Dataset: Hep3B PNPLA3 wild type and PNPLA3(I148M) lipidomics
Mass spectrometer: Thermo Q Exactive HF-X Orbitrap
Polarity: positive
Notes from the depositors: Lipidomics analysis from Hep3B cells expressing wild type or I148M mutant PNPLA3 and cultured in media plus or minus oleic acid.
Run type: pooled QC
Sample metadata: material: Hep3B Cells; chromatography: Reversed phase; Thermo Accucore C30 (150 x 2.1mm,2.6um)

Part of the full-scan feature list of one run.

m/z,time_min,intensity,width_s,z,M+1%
695.558,15.90,1.4e6,6,1,45
647.560,15.90,7.6e5,5,1,44
647.501,15.90,5.9e5,6,1,50
711.532,15.90,5.7e5,6,1,70
872.640,15.91,1.5e6,12,1,55
631.527,15.91,1.4e6,11,1,43
626.571,15.91,1.1e6,11,1,44
1178.813,15.93,9.8e5,5,-,-
716.618,15.94,4.7e6,5,1,61
737.547,15.94,1.2e6,5,1,50
824.652,15.96,5.0e6,17,1,47
838.629,15.96,2.7e6,23,1,52
721.574,15.96,2.5e6,6,1,47
839.700,16.00,4.2e6,18,1,60
864.645,16.00,1.8e6,18,1,54
877.644,16.00,8.5e5,10,1,52
876.645,16.02,8.2e5,8,-,-
791.679,16.06,6.5e5,19,-,-
806.606,16.06,5.5e5,8,1,50
850.668,16.09,3.1e6,21,1,59
246.101,16.11,1.3e6,264,-,-
869.682,16.11,1.0e6,35,1,36
615.580,16.11,1.0e6,11,-,-
986.885,16.11,6.6e5,133,-,-
593.598,16.12,4.8e6,11,1,46
1356.908,16.12,2.9e6,5,1,72
846.623,16.12,2.1e6,32,1,54
1361.864,16.12,1.6e6,6,1,92
616.603,16.14,7.4e6,6,1,44
1339.883,16.14,4.5e6,6,1,80
892.678,16.14,3.3e6,15,1,58
678.651,16.14,2.2e6,5,1,46
1006.859,16.14,8.8e5,45,-,-
672.568,16.14,8.6e5,5,1,59
730.684,16.14,6.5e5,11,-,-
794.605,16.14,5.6e5,7,1,54
688.520,16.15,8.2e5,198,-,-
832.664,16.17,2.2e6,6,1,58
1152.798,16.18,3.6e6,5,1,62
810.683,16.18,3.2e6,6,1,64
716.621,16.18,6.6e5,6,-,-
721.576,16.18,6.4e5,6,1,45
794.640,16.18,5.7e5,30,1,56
598.592,16.20,6.3e5,7,1,48
1162.819,16.21,1.9e6,6,1,73
690.603,16.21,1.4e6,5,1,56
695.558,16.21,1.2e6,5,1,45
894.685,16.21,6.2e5,16,-,-
1179.844,16.21,5.6e5,5,1,49
742.634,16.22,7.3e5,6,1,74
669.543,16.24,1.3e6,5,1,43
664.588,16.25,8.5e5,6,-,-
811.658,16.27,6.1e5,8,-,-
792.671,16.31,3.4e6,14,1,68
797.626,16.31,2.5e6,10,1,55
766.655,16.31,2.2e6,10,1,59
819.687,16.31,1.1e6,10,1,50
813.596,16.31,6.8e5,13,-,-
813.612,16.31,6.6e5,22,-,-
838.680,16.31,5.5e5,13,-,-
590.587,16.33,2.4e6,10,1,38
630.579,16.33,2.1e6,8,1,45
608.598,16.33,2.1e6,10,1,48
771.610,16.33,1.5e6,11,1,60
1007.289,16.33,1.0e6,5,1,97
682.611,16.33,9.6e5,5,-,-
740.639,16.33,8.2e5,11,1,46
660.629,16.33,8.1e5,6,1,50
707.491,16.33,7.6e5,30,-,-
652.635,16.33,6.9e5,7,1,23
642.619,16.33,6.1e5,8,1,59
493.389,16.33,5.7e5,13,1,38
800.616,16.34,1.5e6,9,1,54
508.545,16.34,7.3e5,5,1,45
990.745,16.37,9.6e5,8,1,70
572.576,16.37,6.5e5,5,1,35
813.774,16.37,5.8e5,18,-,-
866.663,16.39,1.0e6,21,1,58
716.620,16.39,1.0e6,10,-,-
721.575,16.39,6.4e5,4,1,50
956.875,16.40,9.2e5,8,1,50
939.848,16.42,3.5e6,7,1,66
868.678,16.42,1.7e6,38,-,-
647.549,16.43,1.4e6,5,-,-
852.643,16.43,1.1e6,7,1,54
313.274,16.45,4.3e6,10,1,20
1153.830,16.47,7.0e6,5,1,76
1294.112,16.47,6.5e6,5,1,85
1158.785,16.47,3.7e6,6,1,59
632.634,16.47,2.0e6,5,1,38
1118.792,16.47,1.8e6,5,1,52
1289.157,16.47,1.6e6,5,1,94
693.614,16.47,1.1e6,6,-,-
1336.102,16.47,8.6e5,4,1,72
841.714,16.47,7.9e5,11,1,74
919.879,16.47,7.1e5,8,1,69
703.654,16.47,6.5e5,128,-,-
1310.086,16.47,6.4e5,5,1,72
1320.128,16.48,6.4e6,5,1,93
649.577,16.48,2.2e6,6,1,46
832.622,16.48,1.9e6,6,1,56
1315.173,16.48,1.8e6,4,1,93
648.628,16.49,2.2e6,6,1,51
630.618,16.49,1.9e6,5,1,42
496.421,16.49,1.0e6,300,-,-
670.608,16.49,8.2e5,5,-,-
815.637,16.49,7.3e5,25,-,-
1268.096,16.51,4.6e6,12,1,85
798.682,16.53,6.9e6,5,1,45
579.535,16.53,3.9e6,5,1,49
1216.065,16.53,2.9e6,5,1,90
780.671,16.53,1.9e6,7,1,49
820.662,16.53,1.3e6,6,1,49
1263.142,16.53,1.0e6,10,1,86
1211.111,16.53,6.9e5,4,1,100
616.603,16.54,6.4e6,6,1,51
605.550,16.54,5.5e6,12,1,43
1242.081,16.54,5.5e6,5,1,82
635.501,16.54,3.0e6,5,1,37
656.595,16.54,3.0e6,5,-,-
830.708,16.54,1.6e6,5,1,43
1237.125,16.54,1.3e6,4,1,80
678.651,16.54,8.3e5,5,-,-
302.305,16.54,6.9e5,29,-,-
854.706,16.54,5.9e5,5,-,-
1253.132,16.54,5.6e5,5,1,84
661.517,16.56,4.8e6,5,1,47
790.687,16.56,2.5e6,17,1,28
965.864,16.56,7.4e5,8,1,73
723.510,16.56,7.2e5,33,-,-
623.561,16.56,6.8e5,5,-,-
732.590,16.59,8.5e5,5,1,30
352.246,16.59,8.2e5,227,1,30
826.631,16.62,1.2e6,7,1,59
758.606,16.63,1.7e6,9,1,47
697.574,16.63,9.5e5,5,1,43
692.618,16.65,1.0e6,6,1,58
580.603,16.66,3.0e6,5,1,46
622.613,16.68,6.1e5,5,1,38
1318.233,16.69,7.2e6,5,1,81
684.612,16.69,1.4e6,149,-,-
850.630,16.69,8.6e5,6,1,56
706.681,16.69,8.1e5,6,-,-
684.651,16.69,7.3e5,5,-,-
686.585,16.71,4.1e6,6,1,50
974.750,16.71,3.4e6,5,1,55
612.608,16.71,3.0e6,5,1,46
1296.250,16.71,2.4e6,5,1,110
654.613,16.71,1.9e6,6,1,48
676.671,16.71,1.7e6,6,1,49
264.268,16.71,1.5e6,5,-,-
1302.245,16.71,9.9e5,5,1,110
856.678,16.71,7.0e5,20,-,-
1281.259,16.71,6.3e5,4,-,-
214.437,16.71,6.1e5,9,-,-
654.639,16.71,5.9e5,6,1,51
610.613,16.71,5.7e5,6,-,-
826.668,16.72,6.9e5,37,-,-
808.621,16.75,2.8e6,6,1,50
989.862,16.75,1.9e6,6,1,75
838.631,16.75,1.6e6,6,1,52
947.911,16.77,3.7e6,6,1,62
1011.917,16.77,2.7e6,6,1,78
823.666,16.77,1.8e6,16,1,52
810.682,16.77,9.1e5,5,1,45
1026.948,16.77,6.0e5,6,-,-
838.712,16.83,2.0e6,6,1,54
860.694,16.83,6.6e5,6,1,66
650.656,16.84,1.7e6,6,1,39
820.703,16.84,6.0e5,6,-,-
628.599,16.86,2.7e6,5,1,42
634.613,16.86,7.1e5,6,1,56
666.652,16.88,4.6e6,6,1,37
660.569,16.88,1.6e6,6,1,40
1266.201,16.88,9.0e5,6,1,97
586.592,16.88,7.8e5,6,1,50
674.645,16.89,1.2e6,7,1,48
656.634,16.89,9.4e5,7,1,49
714.689,16.89,6.5e5,7,1,63
697.661,16.89,6.0e5,7,1,61
696.626,16.91,9.3e5,7,1,45
671.559,16.91,5.7e5,5,1,41
745.656,16.94,6.0e6,186,-,-
729.660,16.94,2.5e6,190,-,-
1054.297,16.95,5.0e6,5,1,99
1081.308,16.95,6.8e5,5,1,107
850.629,16.97,7.8e5,6,1,59
636.629,16.98,1.1e6,6,-,-
1102.804,16.98,7.9e5,11,1,74
800.651,17.01,9.1e5,18,-,-
708.609,17.03,1.2e6,34,-,-
751.564,17.03,9.0e5,6,1,47
876.647,17.05,3.6e6,6,1,56
633.636,17.06,1.7e6,5,1,23
692.666,17.11,7.6e6,5,1,44
686.585,17.11,2.2e6,5,1,49
724.605,17.11,2.2e6,201,-,-
1318.233,17.11,2.0e6,5,1,93
612.608,17.11,1.3e6,5,1,45
876.686,17.11,1.2e6,24,-,-
